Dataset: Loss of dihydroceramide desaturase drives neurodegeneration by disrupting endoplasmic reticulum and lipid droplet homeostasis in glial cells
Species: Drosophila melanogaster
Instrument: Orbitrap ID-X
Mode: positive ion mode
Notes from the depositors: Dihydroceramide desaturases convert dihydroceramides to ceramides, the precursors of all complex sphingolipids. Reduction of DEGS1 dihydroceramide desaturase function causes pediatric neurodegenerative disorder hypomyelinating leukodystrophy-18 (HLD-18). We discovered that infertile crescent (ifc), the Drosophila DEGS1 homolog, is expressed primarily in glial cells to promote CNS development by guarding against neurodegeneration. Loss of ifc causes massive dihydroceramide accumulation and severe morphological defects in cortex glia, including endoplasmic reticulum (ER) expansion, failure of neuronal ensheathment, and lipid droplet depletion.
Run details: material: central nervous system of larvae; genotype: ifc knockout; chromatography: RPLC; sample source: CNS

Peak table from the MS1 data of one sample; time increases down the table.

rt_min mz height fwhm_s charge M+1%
17.11 1471.091 4.6e4 4 - -
17.11 788.590 3.5e5 6 1 46
17.11 802.607 2.2e5 6 - -
17.11 210.134 1.7e5 29 - -
17.11 1135.299 1.5e5 6 2 149
17.11 1486.582 8.4e4 5 - -
17.11 812.528 7.6e4 5 - -
17.12 848.684 7.0e4 6 - -
17.12 1149.798 6.5e4 5 - -
17.13 1488.600 1.1e5 5 1 47
17.13 1146.289 1.1e5 3 2 111
17.13 687.632 7.3e4 9 - -
17.13 830.512 5.4e4 7 - -
17.13 339.289 4.9e4 3 - -
17.13 818.478 4.4e4 11 - -
17.13 1499.087 1.7e5 5 2 152
17.13 1136.803 9.9e4 5 - -
17.13 1071.774 7.0e4 6 - -
17.13 809.586 6.7e4 3 - -
17.13 1194.816 4.6e4 3 - -
17.13 745.484 4.3e4 4 - -
17.14 745.588 3.3e5 6 - -
17.14 666.639 2.7e5 13 - -
17.14 1136.302 1.9e5 5 - -
17.14 763.527 1.6e5 5 2 99
17.14 769.544 1.4e5 8 - -
17.14 803.610 9.5e4 7 - -
17.14 801.611 9.2e4 4 - -
17.14 859.690 1.2e5 6 1 67
17.14 1497.070 4.5e4 3 - -
17.15 851.491 7.3e4 10 - -
17.16 226.180 4.8e4 6 - -
17.16 1137.302 5.0e4 2 - -
17.17 850.487 1.7e5 10 - -
17.18 686.629 1.7e5 10 - -
17.18 667.643 1.3e5 13 - -
17.18 1237.781 5.9e4 3 - -
17.18 696.650 7.7e4 9 1 46
17.19 856.505 9.3e4 12 - -
17.19 942.499 1.9e5 12 1 54
